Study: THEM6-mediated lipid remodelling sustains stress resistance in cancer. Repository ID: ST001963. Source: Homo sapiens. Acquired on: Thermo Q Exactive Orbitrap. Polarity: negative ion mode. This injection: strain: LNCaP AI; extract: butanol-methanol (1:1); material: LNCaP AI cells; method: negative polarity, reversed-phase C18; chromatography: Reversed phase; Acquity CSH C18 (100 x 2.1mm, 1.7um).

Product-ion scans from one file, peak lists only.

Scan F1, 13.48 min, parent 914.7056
VS (50-100%): 96.9698; 130.9178; 216.9297; 566.7426; 584.7469; 602.7574; 620.7717; 722.4369; 789.6587; 840.7327

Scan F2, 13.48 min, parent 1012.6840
VS (50-100%): 78.9590; 96.9699; 137.9236; 195.7737; 768.7045; 779.9443; 858.4645

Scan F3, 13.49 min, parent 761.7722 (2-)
VS (50-100%): 176.9361; 194.9471; 838.7109 | S (20-50%): 722.7206; 740.7296 | M (5-20%): 147.8121; 348.8510; 387.0541; 420.1405; 686.7031; 754.9584; 871.2278; 936.6962; 1108.5901

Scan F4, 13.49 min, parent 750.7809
VS (50-100%): 420.8246; 456.8470 | S (20-50%): 96.9696; 194.9468; 216.9285; 438.8345 | M (5-20%): 176.9357; 318.8757; 402.8181; 526.4075; 618.9493 | W (0-5%): 160.8949

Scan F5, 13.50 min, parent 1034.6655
VS (50-100%): 96.9695; 103.8231; 111.0512; 124.0762; 175.2479

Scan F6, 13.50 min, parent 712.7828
VS (50-100%): 96.9695; 176.9364; 194.9468 | M (5-20%): 77.9129; 78.9589; 121.1352; 255.1559; 314.8966; 333.2969; 543.9429

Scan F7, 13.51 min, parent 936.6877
VS (50-100%): 90.9353; 96.9698; 162.0121; 534.4570; 704.7061; 813.6981

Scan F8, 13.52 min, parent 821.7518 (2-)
VS (50-100%): 176.9360; 194.9469; 860.6855; 958.6628 | S (20-50%): 216.9293; 278.5158; 538.4802; 634.1788; 674.8683; 842.6757; 1462.3859 | M (5-20%): 155.4684; 245.2606; 444.6420

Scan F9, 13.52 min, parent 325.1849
VS (50-100%): 325.1848 | W (0-5%): 183.0125

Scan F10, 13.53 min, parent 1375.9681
VS (50-100%): 152.9958; 227.2017; 255.2328; 281.2486; 1375.9628 | S (20-50%): 363.1946; 391.2264; 645.4500; 673.4825 | M (5-20%): 96.9701; 381.2021; 417.2398; 545.1330; 987.6494

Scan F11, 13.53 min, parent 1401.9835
VS (50-100%): 152.9961; 281.2487; 1401.9825 | S (20-50%): 227.2018; 253.2169; 255.2330 | M (5-20%): 363.1952; 389.2115; 391.2260; 417.2407; 645.4495; 671.4700; 673.4877; 699.4976

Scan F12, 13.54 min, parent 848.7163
VS (50-100%): 96.9697; 194.9466; 456.8469 | S (20-50%): 78.9590; 89.8816; 139.9466; 175.9559; 420.8235; 554.8274; 655.0910 | M (5-20%): 176.0537; 639.2216

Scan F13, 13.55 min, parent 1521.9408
VS (50-100%): 1423.9652 | S (20-50%): 281.2490 | M (5-20%): 253.2184; 255.2329; 829.4389; 831.4628; 1175.4224 | W (0-5%): 106.8193; 114.0561; 296.3166; 323.3572; 684.0610; 878.7130

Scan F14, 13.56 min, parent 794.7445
VS (50-100%): 128.9072; 420.2459; 526.7460; 544.7554; 580.7744; 598.7868; 606.6440 | S (20-50%): 62.9020; 128.9172; 318.1967; 408.7525

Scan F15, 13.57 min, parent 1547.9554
VS (50-100%): 1449.9784 | S (20-50%): 281.2486 | M (5-20%): 253.2167; 417.2414; 829.4419; 857.4783 | W (0-5%): 152.9960; 389.2108; 1318.0588; 1452.8457

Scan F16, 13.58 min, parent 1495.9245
VS (50-100%): 1397.9459 | S (20-50%): 281.2477 | M (5-20%): 152.9962; 227.2038; 255.2329; 265.0543; 522.1846; 544.3978; 642.7305; 831.4707

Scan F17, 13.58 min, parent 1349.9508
VS (50-100%): 227.2024; 255.2326 | S (20-50%): 152.9958; 1349.9412 | M (5-20%): 193.1799; 228.2303; 255.2108; 281.2502; 448.9749; 549.6176; 563.3783; 673.4840; 950.9935; 1037.6196

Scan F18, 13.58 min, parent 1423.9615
VS (50-100%): 1423.9606 | S (20-50%): 281.2483 | M (5-20%): 152.9964; 236.8627; 255.2348; 271.9478; 671.1414; 829.4295; 980.0144; 1048.7705

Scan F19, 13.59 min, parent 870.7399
VS (50-100%): 72.8746; 110.1230; 143.8124; 176.9375; 194.9472; 299.9515; 376.0513; 460.8183; 576.8092; 586.2494; 822.6217

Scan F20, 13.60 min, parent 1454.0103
VS (50-100%): 281.2488 | S (20-50%): 152.9960; 279.2331; 417.2412; 1454.0156 | M (5-20%): 415.2266; 435.2522; 697.4841; 699.5017

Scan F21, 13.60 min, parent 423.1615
VS (50-100%): 325.1850 | S (20-50%): 325.9654 | W (0-5%): 259.8385; 284.9466; 340.9762; 407.3450

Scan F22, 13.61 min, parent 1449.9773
VS (50-100%): 281.2479; 1449.9835 | M (5-20%): 177.9389; 629.3271; 657.7043; 748.3239; 891.5065; 1014.3959

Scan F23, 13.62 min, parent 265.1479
VS (50-100%): 265.1481 | S (20-50%): 96.9601

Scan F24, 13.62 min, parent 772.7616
VS (50-100%): 424.7945; 442.8043; 460.8168; 478.8300 | S (20-50%): 536.4857; 576.8060 | M (5-20%): 71.0942; 96.9688; 100.1272; 130.0116; 168.9407; 462.2794; 555.0353

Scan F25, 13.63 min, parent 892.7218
VS (50-100%): 121.8837; 132.0767; 136.0479; 340.8610; 394.7193; 450.2537; 536.6932; 544.7545; 565.2871; 598.7854; 691.5164; 728.6116; 750.4198 | S (20-50%): 404.4288

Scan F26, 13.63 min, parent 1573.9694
VS (50-100%): 1475.9906 | S (20-50%): 281.2495 | M (5-20%): 279.2326; 417.2387; 855.4626; 857.4743; 1071.8312; 1354.9397 | W (0-5%): 797.7337

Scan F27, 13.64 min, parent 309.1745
VS (50-100%): 309.1750 | M (5-20%): 96.9602 | W (0-5%): 97.9893; 155.1844

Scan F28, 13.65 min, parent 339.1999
VS (50-100%): 339.2002 | W (0-5%): 96.9692; 137.9821

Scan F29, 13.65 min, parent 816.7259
VS (50-100%): 63.2568; 86.6545; 95.5750; 106.2281; 107.8314; 110.2086; 112.7472; 117.4900; 130.2491; 206.5402; 371.5096; 513.1570; 785.0605

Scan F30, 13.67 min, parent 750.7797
VS (50-100%): 96.9697; 420.8250; 456.8479 | S (20-50%): 194.9468; 438.8359 | M (5-20%): 155.0749; 216.9292; 262.2595; 287.1548; 297.0026; 358.8754; 382.2818; 402.8174; 463.7271

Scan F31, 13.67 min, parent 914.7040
VS (50-100%): 72.0420; 248.2082; 280.3366; 373.2584; 624.7943

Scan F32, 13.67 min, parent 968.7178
VS (50-100%): 576.8047 | S (20-50%): 96.9698; 176.9357; 178.9569; 193.0168; 194.9474; 216.1209; 252.0565; 361.8407; 596.5545; 704.5086; 786.5214; 878.2659; 885.1124

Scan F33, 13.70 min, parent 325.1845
VS (50-100%): 325.1848 | W (0-5%): 124.0248; 124.9368; 171.2048; 177.9075; 183.0125; 216.2595; 289.9431

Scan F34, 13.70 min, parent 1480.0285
VS (50-100%): 281.2480 | S (20-50%): 152.9961; 305.2480; 1480.0208 | M (5-20%): 110.9484; 148.9086; 220.7423; 229.2818; 307.2644; 376.0093; 417.2408; 699.5063; 723.4992; 1161.0111

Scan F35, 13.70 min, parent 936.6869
VS (50-100%): 66.9756; 237.1614; 277.1114; 356.8466; 432.3091; 668.6894; 722.7211; 747.0419; 915.5760

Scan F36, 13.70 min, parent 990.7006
VS (50-100%): 598.7868 | S (20-50%): 96.9694; 562.7656; 915.9855

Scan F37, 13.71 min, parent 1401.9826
VS (50-100%): 152.9960; 253.2186; 255.2335; 281.2489; 1401.9854 | S (20-50%): 671.4686; 673.4846 | M (5-20%): 227.2013; 230.2868; 389.2105; 391.2251; 417.2406; 435.2504; 998.4664

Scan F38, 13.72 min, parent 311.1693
VS (50-100%): 311.1693 | W (0-5%): 119.1517; 183.0124; 216.0093; 309.0412

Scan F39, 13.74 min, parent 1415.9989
VS (50-100%): 152.9953; 281.2492; 1416.0046 | S (20-50%): 255.2326 | M (5-20%): 267.2335; 544.3251; 673.4797; 680.5782; 685.4789; 878.2209; 882.9877; 994.6682; 1277.8745; 1366.5957

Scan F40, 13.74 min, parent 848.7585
VS (50-100%): 194.9462; 456.8464 | S (20-50%): 96.9697; 163.8086; 176.9371; 367.0959; 388.9611; 435.0838 | M (5-20%): 63.8974; 76.0814

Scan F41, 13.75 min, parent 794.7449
VS (50-100%): 96.9698; 464.7886; 526.7441; 544.7532 | S (20-50%): 106.0342; 116.9018; 562.7672; 580.7817; 598.7855

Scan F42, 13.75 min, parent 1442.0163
VS (50-100%): 281.2493 | S (20-50%): 152.9961; 282.2524 | M (5-20%): 189.0624; 267.2325; 417.2457; 468.0370; 680.4409; 684.6036; 700.5008; 893.2075; 980.4920; 1115.6771; 1242.8962

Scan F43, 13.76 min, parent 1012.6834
VS (50-100%): 101.0670; 398.8579; 433.2930; 542.6229; 739.8517

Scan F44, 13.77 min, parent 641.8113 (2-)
VS (50-100%): 96.9695; 194.9472; 598.7863; 696.7625 | S (20-50%): 176.9358; 216.9283; 544.7584; 562.7657; 580.7773 | M (5-20%): 198.9189; 257.9810; 375.6357; 576.8048; 795.7311

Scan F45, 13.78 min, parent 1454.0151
VS (50-100%): 152.9961; 281.2488 | S (20-50%): 1454.0020 | M (5-20%): 152.0675; 279.2336; 328.6680; 361.7425; 410.7658; 417.2382; 437.1091; 490.5038; 697.4811; 699.5007; 1307.6763

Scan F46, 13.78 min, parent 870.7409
VS (50-100%): 442.8095; 460.8180; 478.8279; 576.8066 | S (20-50%): 96.9696; 194.9462; 424.7961; 558.7970; 805.1207 | M (5-20%): 170.1276; 177.9948; 294.8756; 385.9678; 464.7004

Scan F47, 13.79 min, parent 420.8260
VS (50-100%): 80.9649 | S (20-50%): 122.8242; 130.6665; 135.5064; 320.0246; 390.2935 | M (5-20%): 99.2614; 115.3510

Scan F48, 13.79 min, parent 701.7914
VS (50-100%): 96.9696; 176.9361; 194.9466 | M (5-20%): 78.9588; 241.1102; 275.7610; 451.2072; 557.9966

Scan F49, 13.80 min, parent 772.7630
VS (50-100%): 424.7968; 442.8083; 460.8179; 478.8284 | S (20-50%): 96.9697; 194.9466 | M (5-20%): 78.9586; 176.9356; 216.9285; 471.9296; 522.7720; 562.9319; 572.5970; 576.8079

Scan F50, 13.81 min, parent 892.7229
VS (50-100%): 96.9696; 598.7894 | S (20-50%): 526.7426; 544.7549; 562.7679; 580.7749; 589.3350 | M (5-20%): 95.9996; 104.0688; 120.0698; 162.8944; 176.9357; 277.2756; 770.5103

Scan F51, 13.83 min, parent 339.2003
VS (50-100%): 339.2001 | W (0-5%): 73.9155; 85.0190; 88.8869; 136.1555; 183.0132; 198.9184; 200.9226; 330.7540

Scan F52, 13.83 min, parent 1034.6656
VS (50-100%): 96.9700; 170.0727; 305.2617; 399.9538; 472.5670; 668.6855; 669.7473; 686.6992; 722.7101; 740.7317; 946.3642; 1006.7406

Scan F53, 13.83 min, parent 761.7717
VS (50-100%): 96.9698; 176.9363; 194.9467 | M (5-20%): 154.9369; 216.9283; 253.0045; 448.7894; 647.4281; 684.3812

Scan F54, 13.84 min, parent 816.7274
VS (50-100%): 96.9695; 566.7366 | S (20-50%): 124.0355; 211.8316; 246.1317; 274.0185; 279.0171; 569.9539

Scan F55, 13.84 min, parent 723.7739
VS (50-100%): 96.9695 | S (20-50%): 176.9363; 194.9476; 216.9280 | M (5-20%): 184.0948; 198.9167; 398.7631; 529.2772

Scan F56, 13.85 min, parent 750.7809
VS (50-100%): 456.8467 | S (20-50%): 96.9699; 176.9354; 194.9467; 216.9283; 420.8249; 438.8365 | M (5-20%): 198.9195; 252.1562; 318.8759; 336.8882; 402.8158; 702.1785; 709.4233

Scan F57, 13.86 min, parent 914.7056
VS (50-100%): 96.9697; 566.7319 | S (20-50%): 63.9440; 176.9369; 189.7899; 496.5233; 584.7480; 620.7647; 637.8181; 664.7244

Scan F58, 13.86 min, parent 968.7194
VS (50-100%): 576.8059 | S (20-50%): 87.9066; 96.9698; 145.8176; 194.9469; 223.0815; 460.8148; 478.8338

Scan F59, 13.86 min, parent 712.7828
VS (50-100%): 96.9697; 194.9466 | S (20-50%): 176.9364 | M (5-20%): 63.0739; 78.9588; 134.1739; 139.1255; 185.2254; 239.0731; 540.3589; 552.4534; 686.2844

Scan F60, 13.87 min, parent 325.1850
VS (50-100%): 325.1847 | W (0-5%): 89.8819; 103.1142; 113.1148; 150.9393; 183.0121; 272.7653; 283.7003

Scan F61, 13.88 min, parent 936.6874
VS (50-100%): 76.2769; 114.3319; 143.6357; 145.3468; 176.1890; 177.1227; 219.4207; 379.5705; 616.7828

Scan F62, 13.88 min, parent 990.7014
VS (50-100%): 544.7524; 598.7874 | S (20-50%): 96.9700; 118.0217; 155.8051; 266.8265; 288.1641; 296.6943; 472.5237; 476.3452; 562.7769; 591.5402; 734.9468; 782.6898

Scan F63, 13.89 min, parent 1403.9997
VS (50-100%): 255.2332; 281.2490; 1403.9989 | S (20-50%): 152.9960; 391.2260; 673.4835 | M (5-20%): 409.2365; 417.2414; 729.5106; 809.4791

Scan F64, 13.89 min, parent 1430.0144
VS (50-100%): 255.2332; 281.2488 | S (20-50%): 152.9960; 417.2421; 673.4838; 699.4993; 1430.0128 | M (5-20%): 391.2259; 409.2347; 435.2519

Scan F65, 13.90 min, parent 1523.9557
VS (50-100%): 1425.9847 | S (20-50%): 255.2329; 281.2487; 831.4614 | M (5-20%): 391.2257 | W (0-5%): 152.9960; 1426.9875

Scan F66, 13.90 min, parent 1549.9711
VS (50-100%): 1452.0004 | S (20-50%): 281.2491 | M (5-20%): 255.2333; 417.2410; 831.4598; 857.4808; 1452.9940 | W (0-5%): 391.2245

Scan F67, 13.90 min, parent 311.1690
VS (50-100%): 311.1692 | W (0-5%): 111.9760; 183.0119

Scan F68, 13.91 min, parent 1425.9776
VS (50-100%): 255.2331; 1425.9845 | S (20-50%): 281.2477; 831.4576 | M (5-20%): 152.9954; 181.1729; 391.2257 | W (0-5%): 263.8553; 518.2550

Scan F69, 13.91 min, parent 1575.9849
VS (50-100%): 1478.0101 | S (20-50%): 281.2491; 857.4705 | M (5-20%): 152.9958; 417.2414 | W (0-5%): 514.0540

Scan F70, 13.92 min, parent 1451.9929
VS (50-100%): 281.2492; 1451.9907 | S (20-50%): 255.2333 | M (5-20%): 147.0324; 152.9952; 171.9745; 181.8254; 416.7778; 417.2422; 530.7249; 725.4005; 831.4576; 857.4777; 893.2777

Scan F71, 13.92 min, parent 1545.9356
VS (50-100%): 1425.9739 | S (20-50%): 255.2335; 831.4587 | M (5-20%): 152.9961; 206.6828; 281.2483; 378.5463; 391.2243; 550.1694; 982.6678 | W (0-5%): 121.0999

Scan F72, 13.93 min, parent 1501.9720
VS (50-100%): 255.2337; 281.2487; 1403.9764 | S (20-50%): 152.9960; 391.2256; 673.4825 | M (5-20%): 152.5340; 199.5560; 385.3640; 398.3250; 430.4663; 485.2639; 501.7408; 802.9292

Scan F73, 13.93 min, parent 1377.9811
VS (50-100%): 255.2337 | S (20-50%): 152.9958; 391.2261; 647.4698; 1377.9863 | M (5-20%): 96.9695; 194.2132; 281.2495; 283.2630; 506.2466; 542.7322; 673.4850; 780.2892

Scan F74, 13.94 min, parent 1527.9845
VS (50-100%): 255.2330; 281.2488; 1430.0007 | S (20-50%): 152.9963 | M (5-20%): 315.1686; 373.4836; 531.1108; 565.3713; 608.7592; 653.3602; 723.8135; 725.2222; 1156.5552; 1418.4694

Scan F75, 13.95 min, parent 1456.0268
VS (50-100%): 281.2488 | S (20-50%): 152.9959; 417.2417; 699.4993; 1456.0284 | M (5-20%): 435.2518

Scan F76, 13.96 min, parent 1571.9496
VS (50-100%): 1452.0026 | S (20-50%): 281.2494 | M (5-20%): 164.0176; 167.7533; 187.0498; 189.5272; 229.9642; 243.6844; 255.2343; 262.3251; 351.0917; 831.4500; 857.4907; 1553.9696

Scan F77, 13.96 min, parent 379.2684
VS (50-100%): 58.0800; 62.0875; 62.0909; 163.9978; 176.1511

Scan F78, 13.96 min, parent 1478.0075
VS (50-100%): 281.2477; 1478.0275 | S (20-50%): 857.4804 | M (5-20%): 122.0041; 176.9370; 536.6734; 653.0400; 1429.3196

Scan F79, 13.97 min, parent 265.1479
VS (50-100%): 265.1481 | S (20-50%): 96.9602

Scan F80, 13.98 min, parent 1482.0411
VS (50-100%): 281.2487 | S (20-50%): 152.9958; 307.2647; 417.2421; 1482.0426 | M (5-20%): 435.2533; 443.2570; 699.4949; 725.5137 | W (0-5%): 159.1561; 197.7762; 267.9340; 512.6580; 646.4427

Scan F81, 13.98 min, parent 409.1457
VS (50-100%): 311.1691 | W (0-5%): 312.1739

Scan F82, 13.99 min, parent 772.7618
VS (50-100%): 442.8077; 478.8289 | S (20-50%): 96.9698; 460.8188 | M (5-20%): 63.9797; 85.0393; 93.0588; 96.9147; 338.8606; 424.7966; 522.7675; 586.3326

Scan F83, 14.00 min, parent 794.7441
VS (50-100%): 86.0190; 96.9697; 194.9476; 415.6848; 526.7439; 544.7558; 580.7774

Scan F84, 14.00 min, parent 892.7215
VS (50-100%): 544.7508; 598.7886 | S (20-50%): 88.9918; 394.9319; 408.7378; 526.7406; 580.7774; 649.5386; 709.6571; 786.1426; 883.7020

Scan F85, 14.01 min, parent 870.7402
VS (50-100%): 442.8065; 460.8175 | S (20-50%): 96.9698; 194.9461; 274.7963; 462.3456; 478.8293; 522.7773 | M (5-20%): 73.0733

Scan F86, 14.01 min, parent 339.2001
VS (50-100%): 339.2002 | W (0-5%): 50.9257; 55.9607; 73.0044; 78.9588; 93.0039; 205.1137; 223.0307; 236.1314; 302.8700

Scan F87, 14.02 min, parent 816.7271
VS (50-100%): 96.9700; 157.9751; 189.9589; 210.9386; 268.7568; 322.3001; 468.7862; 468.8530; 469.8874; 566.7418; 602.7678; 758.9767; 777.2134 | S (20-50%): 65.0630

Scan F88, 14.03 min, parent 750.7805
VS (50-100%): 96.9696; 420.8256; 456.8475 | S (20-50%): 176.9357; 194.9471; 216.9284; 438.8366 | M (5-20%): 56.9058; 78.9589; 160.0752; 166.8806; 318.8748; 476.8637; 571.0270

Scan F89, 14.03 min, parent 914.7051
VS (50-100%): 566.7377 | S (20-50%): 84.8712; 96.9695; 101.1198; 396.9926; 516.7825; 602.7646; 607.8712; 792.5803; 812.6387

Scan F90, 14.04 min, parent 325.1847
VS (50-100%): 325.1846 | W (0-5%): 110.9750; 120.0685; 183.0120; 184.0949

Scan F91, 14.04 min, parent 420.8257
VS (50-100%): 80.9650 | M (5-20%): 57.0840; 61.0870; 300.8685
